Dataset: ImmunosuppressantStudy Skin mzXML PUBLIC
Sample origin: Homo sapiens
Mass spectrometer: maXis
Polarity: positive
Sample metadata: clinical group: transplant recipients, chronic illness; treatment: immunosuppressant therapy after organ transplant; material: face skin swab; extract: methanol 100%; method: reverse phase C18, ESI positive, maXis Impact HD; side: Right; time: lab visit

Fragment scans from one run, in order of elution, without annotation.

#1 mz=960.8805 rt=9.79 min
mz,intensity
960.8815,100
959.3798,83
207.1045,19
147.0465,18
119.0523,16
133.0861,16
283.2638,16
163.0787,15
958.9867,12
167.0572,12
239.0951,9
189.0941,7
251.1295,7
957.9963,7

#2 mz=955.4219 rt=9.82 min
mz,intensity
133.0858,100
119.0525,96
163.0777,95
207.1045,90
147.0470,67
251.1304,64
281.2469,52
239.0941,38
89.0603,35
177.1133,29
299.0621,26
309.2788,25
167.0546,23
208.1067,22

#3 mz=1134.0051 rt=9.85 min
mz,intensity
133.0854,100
207.1041,79
163.0782,52
251.1293,51
147.0458,48
89.0585,46
119.0519,41
283.2623,40
177.1113,37
189.0933,35
239.0943,24
159.1019,22
295.1574,21
233.1195,20

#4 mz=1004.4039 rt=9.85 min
mz,intensity
1004.4058,100
133.0846,34
283.2623,29
207.1042,23
1002.5125,23
147.0470,21
255.2283,21
167.0535,19
177.1109,19
119.0515,19
163.0777,19
281.2451,14
251.1293,12
355.0623,12

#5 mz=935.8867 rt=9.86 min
mz,intensity
283.2620,100
207.1039,87
281.2491,86
119.0516,64
239.0936,56
147.0463,55
309.2783,52
177.1110,51
251.1325,49
133.0857,46
282.2491,36
163.0778,35
189.0931,33
167.0541,30

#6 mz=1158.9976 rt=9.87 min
mz,intensity
1158.9962,100
1157.4973,86
133.0858,44
177.1111,38
1157.0238,30
147.0479,27
251.1310,27
119.0519,22
115.0755,21
207.1054,18
89.0586,18
163.0776,17
1156.0112,17
145.0676,16

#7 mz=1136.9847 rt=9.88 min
mz,intensity
1136.9836,100
133.0851,37
207.1047,30
177.1131,22
163.0793,18
147.0464,16
283.2631,14
1134.4966,13
1134.0085,13
1133.5057,12
89.0597,11
239.0933,11
1135.0020,10
167.0542,10

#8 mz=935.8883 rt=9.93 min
mz,intensity
147.0475,100
207.1035,69
133.0850,67
239.0952,57
119.0514,56
281.2441,48
177.1128,47
309.2807,45
208.1063,39
310.2825,36
251.1301,35
163.0768,33
167.0565,32
115.0747,30

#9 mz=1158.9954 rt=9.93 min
mz,intensity
1158.9982,100
133.0877,46
1156.0162,26
177.1105,26
207.1045,25
119.0531,20
1156.5283,20
89.0594,19
1157.0045,19
251.1289,18
147.0493,15
159.1004,13
163.0757,13
167.0565,13

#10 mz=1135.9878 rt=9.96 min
mz,intensity
1135.9854,100
226.9533,28
133.0864,27
207.1060,21
177.1133,18
189.0925,16
239.0916,16
147.0442,15
251.1322,14
283.2664,13
362.9260,13
281.0112,12
252.1292,12
334.6922,12
